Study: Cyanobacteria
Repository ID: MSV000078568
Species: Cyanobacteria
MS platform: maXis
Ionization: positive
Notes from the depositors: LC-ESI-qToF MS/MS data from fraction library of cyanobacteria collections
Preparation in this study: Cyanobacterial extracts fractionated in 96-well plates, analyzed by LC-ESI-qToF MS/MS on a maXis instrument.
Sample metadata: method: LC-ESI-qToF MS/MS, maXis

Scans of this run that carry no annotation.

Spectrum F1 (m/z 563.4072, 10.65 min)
```text
158.963 0.48
226.952 0.56
294.937 0.80
362.923 1.00
411.271 0.23
430.920 0.28
434.240 0.24
435.248 0.28
447.217 0.69
448.213 0.28
461.236 0.35
506.221 0.24
508.274 0.34
517.259 0.36
535.296 0.78
536.280 0.54
537.313 0.24
561.405 0.42
```

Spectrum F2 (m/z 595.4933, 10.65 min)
```text
98.960 0.23
163.996 0.25
201.158 0.24
214.081 0.37
226.950 0.47
229.099 0.29
252.884 0.44
253.868 0.25
286.312 0.26
313.246 0.24
345.247 0.28
430.938 0.26
492.538 0.23
511.255 0.25
525.285 1.00
526.291 0.58
550.632 0.23
593.368 0.43
```

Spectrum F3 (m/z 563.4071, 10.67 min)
```text
158.963 0.79
226.951 1.00
362.923 0.74
430.913 0.71
433.203 0.24
434.240 0.35
435.254 0.86
447.217 0.54
448.219 0.40
461.230 0.77
462.235 0.53
517.256 0.31
534.261 0.40
535.297 0.97
536.300 0.73
537.323 0.25
561.317 0.53
561.392 0.69
```

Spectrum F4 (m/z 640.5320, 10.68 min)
```text
141.052 0.64
158.963 0.69
161.018 0.62
187.112 0.61
228.951 1.00
284.263 0.84
311.291 0.83
343.246 0.57
367.001 0.61
430.903 0.61
498.352 0.60
505.328 0.61
507.144 0.58
527.784 0.60
569.311 0.84
570.306 0.87
600.505 0.58
607.890 0.58
```

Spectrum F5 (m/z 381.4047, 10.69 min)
```text
107.962 0.44
158.961 0.42
166.076 0.45
173.074 0.45
175.954 1.00
243.842 0.51
243.944 0.52
301.148 0.51
311.276 0.58
313.094 0.46
340.355 0.95
360.175 0.44
379.192 0.79
379.284 0.41
```

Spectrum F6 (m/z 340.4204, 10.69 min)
```text
139.041 0.98
160.130 0.89
173.137 0.89
197.970 0.78
201.033 0.96
225.834 1.00
239.141 0.96
296.984 0.83
301.134 0.93
321.091 0.80
329.875 0.83
337.760 0.76
```

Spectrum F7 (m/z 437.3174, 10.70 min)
```text
127.108 0.64
165.016 0.51
184.889 0.53
188.986 0.53
198.115 0.58
211.130 0.64
252.872 0.92
256.292 0.62
270.310 0.64
300.961 0.53
301.169 0.58
315.164 0.54
320.864 1.00
371.190 0.55
395.335 0.53
435.206 0.54
435.296 0.63
435.337 0.58
```

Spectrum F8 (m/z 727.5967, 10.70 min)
```text
120.986 0.19
226.953 0.41
232.906 0.18
244.750 0.19
310.235 0.18
311.252 1.00
312.258 0.22
312.299 0.18
320.859 0.28
362.933 0.18
413.233 0.19
524.823 0.19
529.014 0.18
657.374 0.19
663.508 0.18
685.435 0.28
725.456 0.29
725.526 0.20
```

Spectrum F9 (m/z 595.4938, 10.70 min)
```text
118.972 0.30
158.967 0.33
173.081 0.79
183.095 0.32
200.957 0.38
205.119 0.30
218.079 0.32
320.866 0.36
456.866 0.35
460.285 0.35
502.206 0.29
509.277 0.30
525.288 0.45
526.304 0.31
546.953 0.35
592.394 0.35
593.270 1.00
593.353 0.51
```

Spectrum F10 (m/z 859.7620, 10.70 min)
```text
158.967 0.07
226.948 0.09
245.956 0.03
252.885 0.03
298.911 0.03
304.965 0.03
315.153 0.05
345.043 0.03
352.893 0.03
356.273 0.03
441.295 1.00
441.380 0.04
442.303 0.23
443.298 0.03
521.885 0.03
588.791 0.03
657.846 0.03
660.835 0.04
```

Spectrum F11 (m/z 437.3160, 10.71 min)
```text
142.937 0.55
149.029 0.55
158.966 1.00
184.888 0.49
226.950 0.51
230.991 0.48
252.875 0.87
265.969 0.61
320.864 0.64
322.867 0.52
349.181 0.54
349.233 0.52
371.163 0.52
419.376 0.61
421.359 0.54
434.240 0.52
434.742 0.51
435.220 0.57
```

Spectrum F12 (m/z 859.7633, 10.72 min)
```text
158.962 0.06
184.898 0.04
226.950 0.08
306.892 0.04
316.159 0.05
320.854 0.10
362.925 0.07
441.021 0.04
441.298 1.00
442.301 0.46
443.300 0.11
443.365 0.05
459.299 0.05
482.109 0.04
520.065 0.04
592.825 0.04
616.184 0.04
698.972 0.04
```

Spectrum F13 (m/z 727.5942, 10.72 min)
```text
147.078 0.30
158.965 0.39
226.944 0.23
229.090 0.27
255.974 0.23
263.154 0.21
280.910 0.23
311.257 1.00
312.266 0.39
319.905 0.25
320.863 0.30
393.197 0.24
396.931 0.23
430.909 0.23
441.301 0.22
456.838 0.27
456.936 0.23
658.408 0.21
```

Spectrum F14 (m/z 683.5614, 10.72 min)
```text
158.966 0.32
226.949 0.50
253.066 0.27
308.898 0.35
355.054 0.30
386.026 0.24
408.913 0.24
429.229 0.30
503.235 0.31
549.288 0.41
593.274 0.71
594.274 0.34
594.430 0.27
615.345 0.27
643.271 0.38
663.442 0.31
681.323 1.00
681.398 0.46
```

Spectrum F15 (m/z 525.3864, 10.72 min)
```text
226.955 0.56
265.153 0.44
284.292 0.40
285.306 0.40
296.327 0.38
311.270 0.37
320.868 0.72
322.169 0.43
349.315 0.37
362.956 0.62
388.856 0.40
428.314 0.42
482.360 0.39
485.334 0.43
522.595 1.00
523.287 0.52
523.387 0.51
523.595 0.64
```

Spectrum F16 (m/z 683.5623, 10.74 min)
```text
147.042 0.29
158.965 0.44
173.090 0.39
226.946 0.56
243.970 0.29
265.966 0.27
466.245 0.31
474.277 0.26
479.252 0.28
503.241 0.49
534.213 0.26
542.204 0.25
550.280 0.43
559.299 0.27
593.279 0.49
594.274 0.45
613.348 0.54
681.323 1.00
```

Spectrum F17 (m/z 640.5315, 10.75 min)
```text
129.992 0.45
158.970 0.49
187.052 0.45
226.947 1.00
243.939 0.47
257.945 0.65
263.242 0.54
266.925 0.41
274.138 0.45
285.256 0.55
319.130 0.39
437.156 0.40
523.397 0.41
591.341 0.43
593.459 0.40
630.882 0.49
638.501 0.39
640.524 0.43
```

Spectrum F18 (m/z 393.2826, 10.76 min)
```text
129.992 0.44
144.933 0.57
145.098 0.55
147.119 1.00
160.967 0.44
173.132 0.51
199.142 0.54
226.950 0.61
257.048 0.64
277.121 0.56
323.117 0.55
325.144 0.63
353.164 0.52
362.184 0.56
380.169 0.45
390.267 0.45
391.157 0.49
391.186 0.50
```

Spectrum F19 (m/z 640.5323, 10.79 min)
```text
108.080 0.34
216.921 0.35
226.945 1.00
325.803 0.34
369.003 0.45
377.283 0.37
378.822 0.34
393.212 0.36
432.342 0.51
447.904 0.41
472.902 0.35
517.489 0.54
569.313 0.77
570.502 0.37
637.524 0.37
637.997 0.40
638.399 0.43
638.455 0.66
```

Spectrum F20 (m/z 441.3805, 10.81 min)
```text
142.041 0.49
176.018 0.42
193.194 0.43
209.108 0.44
226.953 1.00
269.855 0.47
308.883 0.45
357.137 0.43
373.151 0.49
392.214 0.58
400.991 0.43
411.349 0.48
421.292 0.46
437.192 0.48
438.236 0.55
438.492 0.61
439.235 0.64
439.787 0.61
```

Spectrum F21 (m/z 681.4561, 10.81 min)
```text
199.099 0.09
430.936 0.10
465.223 0.27
480.250 0.14
503.241 0.31
504.240 0.11
549.284 0.21
550.279 0.18
575.265 0.17
577.262 0.12
593.273 1.00
594.278 0.28
595.278 0.17
607.312 0.12
614.335 0.11
635.277 0.15
649.297 0.23
678.495 0.16
```

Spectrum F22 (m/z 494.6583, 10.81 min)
```text
127.157 0.22
158.964 0.27
226.949 1.00
252.986 0.18
254.285 0.27
268.138 0.18
281.947 0.19
290.928 0.20
292.873 0.18
362.920 0.31
392.344 0.21
407.147 0.18
422.195 0.20
463.778 0.18
471.377 0.23
471.798 0.17
492.544 0.33
492.791 0.18
```

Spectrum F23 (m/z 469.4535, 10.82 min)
```text
116.054 0.15
128.144 0.17
133.097 0.12
138.123 0.14
210.119 0.14
264.958 0.12
265.962 0.18
276.941 0.12
312.843 0.12
385.149 0.12
414.370 0.12
466.271 0.14
466.301 0.13
466.533 1.00
466.804 0.13
467.280 0.16
467.338 0.19
467.536 0.31
```

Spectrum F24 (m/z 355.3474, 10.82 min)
```text
90.972 0.64
129.987 0.92
161.042 0.75
162.909 0.70
187.050 0.64
195.096 0.64
214.220 0.83
219.925 0.70
226.949 0.70
272.877 0.71
284.292 0.71
284.319 0.70
309.131 0.65
315.153 0.70
332.910 0.83
352.291 0.64
353.266 1.00
353.338 0.76
```

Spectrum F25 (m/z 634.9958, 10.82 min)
```text
158.963 0.34
184.887 0.18
226.951 1.00
227.962 0.19
294.933 0.26
311.258 0.16
346.215 0.20
362.923 0.65
364.924 0.16
396.874 0.17
430.908 0.60
432.917 0.21
470.362 0.16
569.310 0.27
630.560 0.18
631.443 0.20
633.398 0.22
633.461 0.35
```

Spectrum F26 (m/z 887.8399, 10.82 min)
```text
128.952 0.04
226.954 0.10
266.968 0.03
301.158 0.03
315.153 0.03
430.924 0.07
438.978 0.04
441.294 1.00
442.298 0.27
443.298 0.10
466.527 0.06
466.937 0.04
469.361 0.33
470.367 0.11
483.316 0.03
524.820 0.04
745.649 0.03
```

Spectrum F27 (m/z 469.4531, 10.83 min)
```text
117.061 0.21
128.150 0.23
129.986 0.37
172.114 0.44
175.147 0.17
186.884 0.22
265.963 0.49
289.889 0.19
303.100 0.17
314.029 0.18
355.279 0.30
379.809 0.19
391.220 0.27
435.706 0.18
466.531 0.98
467.236 0.30
467.311 0.21
467.538 1.00
```

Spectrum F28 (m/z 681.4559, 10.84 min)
```text
212.103 0.22
226.947 0.54
265.987 0.23
271.149 0.26
306.894 0.23
410.162 0.26
447.914 0.24
480.256 0.57
510.401 0.27
549.285 0.32
550.295 0.23
575.268 0.39
576.280 0.25
593.277 1.00
594.279 0.28
613.342 0.28
678.483 0.42
679.483 0.35
```

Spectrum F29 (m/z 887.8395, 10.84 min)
```text
158.961 0.04
226.955 0.08
430.919 0.03
441.299 1.00
442.300 0.31
443.306 0.06
444.307 0.04
466.535 0.03
469.363 0.16
470.369 0.14
885.596 0.03
```

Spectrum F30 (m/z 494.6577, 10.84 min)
```text
93.074 0.17
139.072 0.16
158.965 0.24
167.078 0.21
176.997 0.18
209.210 0.16
226.952 1.00
294.935 0.19
312.261 0.19
336.808 0.22
428.233 0.19
464.291 0.19
475.848 0.18
491.413 0.17
491.483 0.19
492.373 0.17
492.561 0.51
493.139 0.17
```
